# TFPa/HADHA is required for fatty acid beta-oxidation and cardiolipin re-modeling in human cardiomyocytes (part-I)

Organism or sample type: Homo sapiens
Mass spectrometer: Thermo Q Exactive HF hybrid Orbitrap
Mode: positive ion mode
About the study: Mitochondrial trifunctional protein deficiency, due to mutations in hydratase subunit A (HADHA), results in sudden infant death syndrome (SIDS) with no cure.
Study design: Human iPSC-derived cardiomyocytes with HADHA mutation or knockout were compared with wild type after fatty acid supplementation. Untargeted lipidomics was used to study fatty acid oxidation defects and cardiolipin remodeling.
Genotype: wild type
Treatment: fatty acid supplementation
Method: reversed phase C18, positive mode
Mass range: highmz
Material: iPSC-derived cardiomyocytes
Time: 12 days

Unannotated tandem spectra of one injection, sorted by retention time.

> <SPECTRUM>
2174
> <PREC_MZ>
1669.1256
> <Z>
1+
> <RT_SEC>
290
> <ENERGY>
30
m/z          相対強度
86.096       8
125.000      4
184.073      100
782.569      16
//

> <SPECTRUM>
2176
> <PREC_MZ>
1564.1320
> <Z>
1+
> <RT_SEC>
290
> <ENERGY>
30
m/z          相対強度
86.096       10
125.000      6
184.073      100
782.569      20
1564.127     5
//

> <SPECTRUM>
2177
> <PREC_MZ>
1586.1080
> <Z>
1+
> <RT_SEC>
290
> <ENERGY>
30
m/z          相対強度
71.073       3
86.097       29
89.391       2
146.982      44
198.089      3
304.207      10
313.273      9
489.239      2
599.501      9
621.485      74
712.452      2
745.475      34
804.551      100
1586.132     12
//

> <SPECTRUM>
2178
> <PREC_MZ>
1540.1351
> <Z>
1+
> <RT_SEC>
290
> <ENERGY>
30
m/z          相対強度
86.096       12
125.000      6
184.073      100
185.077      6
758.569      4
759.575      4
782.570      4
783.574      5
//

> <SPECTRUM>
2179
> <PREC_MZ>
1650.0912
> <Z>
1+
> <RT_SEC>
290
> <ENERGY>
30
m/z          相対強度
81.070       9
95.086       10
98.363       5
120.500      5
123.117      6
152.810      5
273.953      5
304.220      24
447.014      6
577.435      6
577.521      100
578.524      90
710.677      8
793.660      6
//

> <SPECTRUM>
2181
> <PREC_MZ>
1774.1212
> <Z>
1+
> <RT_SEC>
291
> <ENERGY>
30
m/z          相対強度
71.086       8
79.054       8
81.070       9
85.101       7
91.054       11
95.085       15
105.070      7
109.101      7
119.086      8
203.179      7
341.305      46
342.308      12
627.534      100
628.537      78
//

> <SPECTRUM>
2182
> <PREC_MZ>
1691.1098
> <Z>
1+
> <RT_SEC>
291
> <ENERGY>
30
m/z          相対強度
71.073       3
86.096       26
146.982      53
184.073      5
304.224      11
313.275      4
599.505      3
621.485      52
622.489      43
712.466      3
745.476      33
746.484      26
804.552      95
805.554      100
//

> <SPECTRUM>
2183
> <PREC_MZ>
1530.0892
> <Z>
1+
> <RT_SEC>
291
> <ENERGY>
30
m/z          相対強度
86.096       10
184.073      100
304.221      3
782.569      20
//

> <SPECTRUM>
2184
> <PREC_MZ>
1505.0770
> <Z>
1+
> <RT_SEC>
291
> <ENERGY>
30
m/z          相対強度
86.096       8
125.000      2
184.073      100
185.076      5
304.228      2
782.573      12
783.569      6
//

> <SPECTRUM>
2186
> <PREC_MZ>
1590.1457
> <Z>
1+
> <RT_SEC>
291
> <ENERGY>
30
m/z          相対強度
86.096       13
125.000      7
184.073      100
185.077      6
782.569      5
783.573      5
808.585      5
809.587      6
//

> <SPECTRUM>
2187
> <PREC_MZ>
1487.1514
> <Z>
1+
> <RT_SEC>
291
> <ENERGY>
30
m/z          相対強度
86.096       10
125.000      5
184.073      100
705.590      6
782.569      10
1487.151     3
//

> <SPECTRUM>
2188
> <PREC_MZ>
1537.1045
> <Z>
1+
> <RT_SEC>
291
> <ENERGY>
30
m/z          相対強度
86.097       59
146.982      100
184.074      47
304.226      25
571.470      25
572.475      9
621.482      42
622.487      34
696.463      9
712.723      9
754.534      50
755.536      39
804.552      49
805.556      48
//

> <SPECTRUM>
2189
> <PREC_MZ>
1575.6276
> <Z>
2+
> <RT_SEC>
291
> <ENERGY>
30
m/z          相対強度
86.096       35
125.000      7
146.982      7
184.073      100
198.088      10
304.211      9
478.327      9
526.330      14
621.483      9
745.472      6
782.566      14
783.570      6
804.544      18
805.555      7
//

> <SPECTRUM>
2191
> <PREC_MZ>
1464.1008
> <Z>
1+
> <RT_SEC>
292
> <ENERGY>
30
m/z          相対強度
86.096       11
125.000      5
184.073      100
732.554      18
1464.099     6
//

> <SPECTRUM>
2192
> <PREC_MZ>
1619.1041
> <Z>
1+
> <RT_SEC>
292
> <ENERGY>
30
m/z          相対強度
86.097       10
125.000      3
155.258      2
184.073      100
185.077      3
186.078      2
270.811      2
304.221      10
713.450      3
732.551      11
//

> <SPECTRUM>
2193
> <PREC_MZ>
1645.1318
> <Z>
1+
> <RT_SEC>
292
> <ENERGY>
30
m/z          相対強度
86.096       8
125.000      3
184.073      100
185.078      3
304.194      5
304.234      3
782.569      9
783.566      6
//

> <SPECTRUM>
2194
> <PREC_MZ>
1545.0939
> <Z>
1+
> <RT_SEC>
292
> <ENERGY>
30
m/z          相対強度
86.096       9
125.000      3
184.073      100
185.077      9
304.213      5
782.568      9
783.574      9
//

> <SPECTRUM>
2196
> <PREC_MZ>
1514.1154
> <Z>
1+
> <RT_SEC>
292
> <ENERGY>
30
m/z          相対強度
86.096       10
125.000      6
184.073      100
732.554      11
782.569      12
1514.116     6
//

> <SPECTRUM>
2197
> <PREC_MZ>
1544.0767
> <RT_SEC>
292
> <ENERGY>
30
m/z          相対強度
86.096       10
125.000      6
184.073      100
185.077      11
186.078      4
304.210      5
732.556      5
782.572      8
//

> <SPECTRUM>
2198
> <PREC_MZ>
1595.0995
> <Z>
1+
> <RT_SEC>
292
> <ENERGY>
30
m/z          相対強度
86.096       9
125.000      5
184.073      100
185.077      9
304.216      5
782.565      7
783.572      9
//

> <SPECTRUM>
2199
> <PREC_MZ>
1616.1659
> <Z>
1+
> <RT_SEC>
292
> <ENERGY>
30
m/z          相対強度
86.096       12
125.000      7
184.073      100
621.487      2
782.570      3
804.549      3
808.586      13
834.600      3
1616.164     4
//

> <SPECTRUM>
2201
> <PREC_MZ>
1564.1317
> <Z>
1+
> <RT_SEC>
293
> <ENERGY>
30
m/z          相対強度
86.096       11
125.000      6
184.073      100
782.568      16
1564.124     3
//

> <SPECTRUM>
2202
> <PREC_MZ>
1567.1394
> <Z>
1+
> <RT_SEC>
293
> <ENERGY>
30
m/z          相対強度
86.096       13
125.000      7
184.073      100
185.077      12
186.078      3
758.569      2
759.574      2
783.573      5
784.575      5
808.587      2
809.587      2
1567.146     5
//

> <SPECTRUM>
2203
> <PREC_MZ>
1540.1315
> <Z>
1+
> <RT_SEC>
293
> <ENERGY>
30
m/z          相対強度
86.096       11
125.000      6
184.073      100
732.554      2
758.569      8
782.569      8
808.584      2
1540.131     5
//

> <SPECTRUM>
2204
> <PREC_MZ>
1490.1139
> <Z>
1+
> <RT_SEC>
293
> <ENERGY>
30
m/z          相対強度
86.096       11
125.000      5
184.073      100
732.554      10
758.569      10
1490.117     6
//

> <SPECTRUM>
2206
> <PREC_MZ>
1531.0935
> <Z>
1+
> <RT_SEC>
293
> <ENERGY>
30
m/z          相対強度
86.096       8
125.000      6
184.073      100
185.077      4
782.567      18
783.572      8
//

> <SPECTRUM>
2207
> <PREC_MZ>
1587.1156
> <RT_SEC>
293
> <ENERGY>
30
m/z          相対強度
86.097       60
146.982      58
184.074      56
259.959      9
271.298      11
304.219      41
621.487      62
622.486      53
712.669      12
745.479      36
746.475      21
804.548      100
805.561      63
1587.134     13
//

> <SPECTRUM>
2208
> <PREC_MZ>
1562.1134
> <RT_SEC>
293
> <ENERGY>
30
m/z          相対強度
86.096       56
146.982      100
184.074      25
575.502      17
597.486      38
621.485      57
647.499      17
721.476      23
745.479      20
754.532      17
780.550      84
804.552      88
830.569      23
1562.101     20
//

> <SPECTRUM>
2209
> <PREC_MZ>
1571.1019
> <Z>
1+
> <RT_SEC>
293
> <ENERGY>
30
m/z          相対強度
86.096       9
125.000      5
184.073      100
185.077      9
186.078      4
758.569      7
759.573      8
//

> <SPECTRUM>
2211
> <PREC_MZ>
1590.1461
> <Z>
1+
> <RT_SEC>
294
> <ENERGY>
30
m/z          相対強度
86.096       12
125.000      7
184.073      100
185.077      6
782.569      7
783.573      6
808.585      6
809.588      7
//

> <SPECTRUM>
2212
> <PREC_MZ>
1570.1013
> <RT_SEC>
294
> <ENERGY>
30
m/z          相対強度
86.096       10
125.000      6
184.073      100
185.077      12
186.078      6
758.568      8
760.574      2
810.586      2
//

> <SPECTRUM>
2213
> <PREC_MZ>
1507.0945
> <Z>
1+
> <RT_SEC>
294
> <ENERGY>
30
m/z          相対強度
86.097       9
125.000      4
184.073      100
185.076      4
758.568      17
759.574      8
//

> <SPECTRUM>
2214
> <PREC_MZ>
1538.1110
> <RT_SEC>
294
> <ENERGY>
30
m/z          相対強度
71.073       4
81.070       4
86.096       25
86.724       4
146.982      49
184.073      5
198.089      5
304.195      4
575.503      12
597.486      37
721.478      27
772.579      3
780.551      100
1538.114     12
//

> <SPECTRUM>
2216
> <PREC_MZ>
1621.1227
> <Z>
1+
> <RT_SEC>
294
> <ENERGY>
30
m/z          相対強度
86.096       8
184.073      100
185.077      2
304.198      6
758.567      11
808.579      5
809.590      4
//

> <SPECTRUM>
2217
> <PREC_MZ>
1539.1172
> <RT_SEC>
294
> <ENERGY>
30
m/z          相対強度
81.070       9
86.096       48
95.085       8
146.982      100
184.073      9
575.505      14
576.509      11
597.486      51
598.489      31
721.479      26
722.483      22
780.552      89
781.555      80
1539.118     21
//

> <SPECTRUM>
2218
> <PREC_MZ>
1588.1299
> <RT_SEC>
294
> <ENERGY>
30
m/z          相対強度
86.097       50
95.085       4
146.982      95
184.073      12
198.089      5
304.211      14
575.503      15
597.487      51
625.515      4
647.502      79
721.477      34
771.493      33
780.552      100
830.566      97
//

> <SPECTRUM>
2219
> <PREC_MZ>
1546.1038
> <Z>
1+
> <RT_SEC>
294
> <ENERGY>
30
m/z          相対強度
86.097       8
125.000      4
184.073      100
185.076      2
304.202      5
758.569      21
//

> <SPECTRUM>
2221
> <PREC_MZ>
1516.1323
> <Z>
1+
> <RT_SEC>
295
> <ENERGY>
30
m/z          相対強度
86.096       12
125.000      6
184.073      100
758.569      23
1516.131     7
//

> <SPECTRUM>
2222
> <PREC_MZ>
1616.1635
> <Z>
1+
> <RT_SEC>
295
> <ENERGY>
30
m/z          相対強度
86.096       12
125.000      7
184.073      100
185.077      5
808.586      11
809.588      12
//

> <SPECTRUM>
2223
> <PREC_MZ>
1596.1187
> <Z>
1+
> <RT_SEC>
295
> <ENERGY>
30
m/z          相対強度
86.096       8
125.000      4
184.073      100
758.569      24
//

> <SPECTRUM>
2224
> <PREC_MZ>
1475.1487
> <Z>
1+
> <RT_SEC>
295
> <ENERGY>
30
m/z          相対強度
86.097       10
125.000      4
184.073      100
717.588      4
758.568      8
1475.134     3
//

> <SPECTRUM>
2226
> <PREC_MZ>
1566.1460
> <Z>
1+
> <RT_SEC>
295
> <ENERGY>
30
m/z          相対強度
86.096       12
125.000      7
184.073      100
758.569      7
808.585      7
1566.144     3
//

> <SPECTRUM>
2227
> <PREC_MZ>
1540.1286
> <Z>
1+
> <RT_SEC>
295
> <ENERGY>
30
m/z          相対強度
86.096       12
125.000      6
146.982      3
184.073      100
758.569      9
781.556      3
782.568      11
1540.129     6
//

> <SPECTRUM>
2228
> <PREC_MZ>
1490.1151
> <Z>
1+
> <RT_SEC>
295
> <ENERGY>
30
m/z          相対強度
86.096       9
125.000      5
184.073      100
732.554      9
758.570      9
1490.116     6
//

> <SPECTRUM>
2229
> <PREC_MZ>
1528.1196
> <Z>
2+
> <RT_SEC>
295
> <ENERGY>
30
m/z          相対強度
86.096       34
125.000      7
146.982      13
184.073      100
198.089      16
478.330      11
502.328      23
597.483      11
721.475      8
758.574      12
780.550      23
781.547      9
1528.106     20
1539.089     7
//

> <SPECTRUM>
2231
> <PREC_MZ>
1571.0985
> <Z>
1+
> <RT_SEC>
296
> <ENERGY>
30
m/z          相対強度
86.097       9
125.000      6
184.073      100
185.077      11
186.077      4
304.215      3
758.569      11
759.574      11
//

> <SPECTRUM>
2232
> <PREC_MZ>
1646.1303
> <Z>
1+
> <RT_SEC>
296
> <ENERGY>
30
m/z          相対強度
86.097       10
125.001      4
184.074      100
185.077      3
187.009      3
253.630      3
304.201      15
712.515      5
726.549      3
758.565      6
759.574      3
808.577      5
961.233      3
1561.832     3
//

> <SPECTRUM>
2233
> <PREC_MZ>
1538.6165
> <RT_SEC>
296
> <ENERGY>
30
m/z          相対強度
71.073       4
81.070       6
86.096       29
95.086       5
146.982      60
184.074      5
198.089      5
575.505      14
597.485      43
598.490      7
721.479      31
722.482      5
780.552      100
781.555      24
//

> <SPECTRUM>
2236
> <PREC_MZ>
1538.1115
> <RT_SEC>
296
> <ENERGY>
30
m/z          相対強度
71.073       4
81.070       5
86.096       27
86.724       3
95.086       4
146.982      58
184.073      3
198.089      5
575.503      17
597.485      52
721.478      32
772.591      4
780.551      100
1538.118     11
//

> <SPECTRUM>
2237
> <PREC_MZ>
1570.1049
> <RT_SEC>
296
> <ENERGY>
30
m/z          相対強度
86.096       12
125.000      6
184.073      100
185.077      10
186.078      5
758.569      13
760.569      3
810.589      3
//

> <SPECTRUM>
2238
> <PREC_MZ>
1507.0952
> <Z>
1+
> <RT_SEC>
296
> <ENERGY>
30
m/z          相対強度
86.096       7
125.000      4
184.073      100
185.077      5
304.219      4
758.569      21
759.572      13
//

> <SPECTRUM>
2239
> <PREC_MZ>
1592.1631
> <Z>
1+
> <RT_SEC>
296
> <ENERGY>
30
m/z          相対強度
86.096       13
125.000      7
146.982      2
184.073      100
758.571      7
780.553      3
834.599      7
1592.158     5
//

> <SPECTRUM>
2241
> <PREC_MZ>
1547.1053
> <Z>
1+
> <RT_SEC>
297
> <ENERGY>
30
m/z          相対強度
86.097       8
125.000      4
184.073      100
185.077      7
758.569      13
759.574      11
//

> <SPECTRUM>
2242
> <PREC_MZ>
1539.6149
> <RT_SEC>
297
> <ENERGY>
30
m/z          相対強度
86.096       30
125.000      5
146.982      41
184.073      100
575.503      5
576.508      5
597.486      18
598.488      14
721.477      12
722.483      10
758.569      10
780.551      33
781.555      32
782.566      16
//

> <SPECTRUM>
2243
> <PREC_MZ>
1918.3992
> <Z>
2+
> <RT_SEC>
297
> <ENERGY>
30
m/z          相対強度
86.096       46
146.982      83
184.073      38
198.088      17
575.503      23
597.486      68
598.490      27
721.476      42
722.478      26
780.551      100
781.555      53
1538.109     20
1539.120     29
1540.129     20
//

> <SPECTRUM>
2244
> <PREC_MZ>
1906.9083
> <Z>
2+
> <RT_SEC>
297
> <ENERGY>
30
m/z          相対強度
86.097       17
125.000      6
146.982      13
184.073      100
198.089      4
597.487      11
721.476      6
758.569      11
759.569      6
780.551      13
781.554      5
1516.130     9
1517.130     7
1539.104     5
//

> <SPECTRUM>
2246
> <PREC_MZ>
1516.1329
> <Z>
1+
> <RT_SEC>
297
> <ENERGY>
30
m/z          相対強度
86.096       10
125.000      5
184.073      100
758.569      31
1516.132     8
//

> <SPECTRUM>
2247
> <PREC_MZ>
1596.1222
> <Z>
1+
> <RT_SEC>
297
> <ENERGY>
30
m/z          相対強度
86.097       9
125.000      4
184.073      100
185.077      6
304.195      4
304.235      2
758.570      13
759.579      9
//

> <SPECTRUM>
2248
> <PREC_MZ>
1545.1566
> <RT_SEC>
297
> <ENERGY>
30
m/z          相対強度
86.096       14
125.000      7
184.073      100
185.077      17
186.078      6
759.574      3
760.576      3
785.586      3
786.592      3
1545.147     6
//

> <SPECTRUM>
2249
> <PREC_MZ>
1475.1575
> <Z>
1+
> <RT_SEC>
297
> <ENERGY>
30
m/z          相対強度
86.096       8
125.000      4
184.073      100
185.076      7
304.213      4
717.589      4
718.594      4
758.571      4
759.578      6
//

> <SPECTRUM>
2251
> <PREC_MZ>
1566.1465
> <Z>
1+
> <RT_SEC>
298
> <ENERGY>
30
m/z          相対強度
86.096       12
125.000      6
184.073      100
758.568      8
808.585      8
1566.140     5
//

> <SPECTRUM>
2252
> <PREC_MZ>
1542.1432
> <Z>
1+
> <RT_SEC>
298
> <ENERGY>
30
m/z          相対強度
86.096       11
125.000      5
184.073      100
758.569      13
784.585      13
1542.144     8
//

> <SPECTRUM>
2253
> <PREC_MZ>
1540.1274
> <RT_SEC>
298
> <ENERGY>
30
m/z          相対強度
86.096       14
125.000      6
146.982      7
184.073      100
198.089      2
598.489      2
758.569      11
780.554      3
781.555      5
782.567      12
1540.132     8
//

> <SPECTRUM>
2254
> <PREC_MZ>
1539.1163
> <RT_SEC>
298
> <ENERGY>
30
m/z          相対強度
81.070       6
86.096       44
146.982      100
184.073      10
198.089      7
575.502      18
576.505      12
597.486      50
598.489      39
721.479      25
722.480      18
780.551      67
781.555      65
1539.107     15
//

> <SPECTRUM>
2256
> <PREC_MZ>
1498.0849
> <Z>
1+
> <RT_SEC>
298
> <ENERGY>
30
m/z          相対強度
86.096       8
125.000      4
184.073      100
758.569      31
//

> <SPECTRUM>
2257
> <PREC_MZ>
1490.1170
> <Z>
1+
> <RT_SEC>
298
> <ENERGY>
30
m/z          相対強度
86.096       10
125.000      5
184.073      100
304.221      3
732.553      10
758.567      9
1490.124     6
//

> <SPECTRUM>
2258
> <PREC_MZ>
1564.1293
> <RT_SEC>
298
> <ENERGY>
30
m/z          相対強度
86.096       49
95.086       9
146.982      100
184.074      32
198.089      11
575.500      16
597.485      41
601.515      13
623.501      44
721.477      24
747.495      24
780.551      83
806.567      82
1564.127     23
//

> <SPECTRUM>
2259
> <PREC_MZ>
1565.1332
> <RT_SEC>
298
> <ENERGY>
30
m/z          相対強度
86.097       50
146.982      100
184.073      36
597.484      27
598.486      19
623.499      26
624.505      16
721.479      18
748.500      15
780.552      65
781.554      48
806.567      56
807.570      57
1565.127     32
//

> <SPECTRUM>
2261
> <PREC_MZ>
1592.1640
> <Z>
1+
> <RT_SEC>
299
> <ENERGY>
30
m/z          相対強度
86.096       12
125.000      6
146.981      4
184.073      100
198.089      2
758.571      5
784.584      10
806.569      3
807.570      4
808.583      11
834.602      5
1592.161     8
//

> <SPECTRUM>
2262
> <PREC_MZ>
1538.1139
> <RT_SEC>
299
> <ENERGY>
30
m/z          相対強度
81.070       3
86.096       22
146.982      44
184.074      21
215.027      3
246.589      3
304.217      16
522.708      3
575.500      11
597.486      35
712.770      4
721.482      25
780.552      100
1538.091     17
//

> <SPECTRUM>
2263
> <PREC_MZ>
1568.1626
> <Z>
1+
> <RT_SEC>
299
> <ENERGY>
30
m/z          相対強度
86.096       11
125.000      6
184.073      100
185.077      11
186.078      2
784.585      7
785.588      12
786.591      7
//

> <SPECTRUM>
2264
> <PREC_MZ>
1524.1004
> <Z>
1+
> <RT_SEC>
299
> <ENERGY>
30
m/z          相対強度
86.096       8
125.000      4
184.073      100
784.586      28
//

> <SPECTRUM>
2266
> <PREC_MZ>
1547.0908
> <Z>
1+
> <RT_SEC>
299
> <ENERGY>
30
m/z          相対強度
86.096       26
146.982      41
184.074      100
185.077      12
186.078      8
304.203      8
601.519      6
602.522      6
623.501      19
624.502      14
747.496      12
748.498      12
806.568      37
807.570      29
//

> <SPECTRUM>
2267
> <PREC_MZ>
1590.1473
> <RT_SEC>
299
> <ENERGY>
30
m/z          相対強度
71.073       4
81.070       4
86.096       30
89.615       3
146.982      54
184.073      16
198.089      5
304.215      7
601.518      13
623.500      53
747.495      30
798.594      5
806.566      100
1590.140     9
//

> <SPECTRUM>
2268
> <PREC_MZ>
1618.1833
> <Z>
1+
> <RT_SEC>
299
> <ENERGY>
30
m/z          相対強度
86.096       13
125.000      6
184.073      100
185.077      6
304.214      2
784.580      6
785.592      6
834.599      6
835.602      7
//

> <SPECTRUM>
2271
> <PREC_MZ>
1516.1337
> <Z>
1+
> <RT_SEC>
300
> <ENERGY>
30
m/z          相対強度
86.096       11
125.000      5
184.073      100
185.077      7
732.552      2
733.556      2
758.569      6
759.572      6
784.584      3
785.586      3
//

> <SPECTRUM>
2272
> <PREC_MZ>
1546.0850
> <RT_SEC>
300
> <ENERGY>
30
m/z          相対強度
71.073       4
86.096       26
125.000      7
146.982      33
184.073      100
185.077      16
186.078      8
304.200      4
601.523      6
623.500      22
747.494      18
758.562      4
786.585      3
806.568      60
//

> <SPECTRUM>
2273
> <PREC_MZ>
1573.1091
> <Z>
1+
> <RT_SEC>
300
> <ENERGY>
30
m/z          相対強度
86.096       10
125.000      5
146.981      3
184.073      100
185.077      13
186.078      6
304.221      3
784.583      8
785.590      11
786.580      5
787.590      4
788.595      2
806.565      2
//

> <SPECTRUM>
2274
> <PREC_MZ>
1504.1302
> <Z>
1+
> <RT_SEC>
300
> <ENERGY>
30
m/z          相対強度
86.097       10
125.000      5
184.073      100
304.215      3
720.556      12
784.587      11
1504.138     6
//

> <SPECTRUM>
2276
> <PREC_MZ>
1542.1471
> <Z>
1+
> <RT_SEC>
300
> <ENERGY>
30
m/z          相対強度
86.096       11
125.000      6
184.073      100
758.569      11
784.586      11
1542.147     6
//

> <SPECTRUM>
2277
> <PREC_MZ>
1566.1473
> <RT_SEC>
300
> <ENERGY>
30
m/z          相対強度
86.096       14
125.000      6
146.982      4
184.073      100
198.089      2
782.568      10
784.586      9
808.588      2
1566.148     7
//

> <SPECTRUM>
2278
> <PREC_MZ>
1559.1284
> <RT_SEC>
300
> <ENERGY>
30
m/z          相対強度
75.248       2
78.879       2
86.097       13
104.739      2
124.825      2
124.999      2
146.982      4
184.073      100
195.444      2
304.226      9
591.545      2
712.425      3
784.581      10
806.566      3
//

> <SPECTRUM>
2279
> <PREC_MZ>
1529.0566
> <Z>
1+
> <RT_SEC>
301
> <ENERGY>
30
m/z          相対強度
86.097       11
93.609       8
98.985       10
105.070      9
184.073      100
218.706      9
304.202      34
313.274      37
323.102      8
545.993      8
599.502      96
600.504      64
620.533      8
1231.054     9
//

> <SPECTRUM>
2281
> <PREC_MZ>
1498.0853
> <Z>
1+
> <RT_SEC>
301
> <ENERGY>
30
m/z          相対強度
86.096       7
125.000      4
184.073      100
304.204      4
758.568      25
//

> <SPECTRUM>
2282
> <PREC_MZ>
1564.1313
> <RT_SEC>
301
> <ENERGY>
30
m/z          相対強度
86.096       59
95.085       7
146.982      100
184.074      33
304.203      22
597.488      38
601.516      7
623.504      37
712.541      8
721.476      26
747.487      19
780.550      97
806.568      97
1564.136     29
//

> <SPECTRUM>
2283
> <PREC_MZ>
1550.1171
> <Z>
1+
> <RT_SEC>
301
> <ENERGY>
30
m/z          相対強度
86.096       9
125.000      4
184.073      100
304.195      2
784.586      21
808.578      2
//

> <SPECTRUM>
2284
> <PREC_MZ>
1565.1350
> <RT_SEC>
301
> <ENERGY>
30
m/z          相対強度
81.070       12
86.096       68
146.982      100
184.073      46
304.215      29
597.479      21
598.484      11
623.494      12
624.502      26
747.484      13
780.550      47
781.559      38
806.570      47
807.566      44
//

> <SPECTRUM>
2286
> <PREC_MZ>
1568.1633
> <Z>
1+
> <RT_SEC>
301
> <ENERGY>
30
m/z          相対強度
86.096       11
125.000      6
184.073      100
185.077      6
784.585      12
785.588      14
//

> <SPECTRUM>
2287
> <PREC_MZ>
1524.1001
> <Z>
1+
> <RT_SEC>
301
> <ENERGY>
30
m/z          相対強度
86.096       8
125.000      4
184.073      100
758.569      3
784.588      18
//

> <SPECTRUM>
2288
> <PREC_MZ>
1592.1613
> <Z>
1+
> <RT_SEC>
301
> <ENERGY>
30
m/z          相対強度
86.096       12
125.000      5
146.982      7
184.073      100
624.509      3
784.584      10
806.570      4
807.570      6
808.583      13
1592.154     6
//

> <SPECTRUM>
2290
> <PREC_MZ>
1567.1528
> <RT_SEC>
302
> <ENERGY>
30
m/z          相対強度
86.096       13
125.000      6
184.073      100
185.077      7
304.196      3
758.570      3
759.571      3
782.574      6
783.570      5
784.588      5
785.593      6
808.580      3
809.586      3
1567.153     9
//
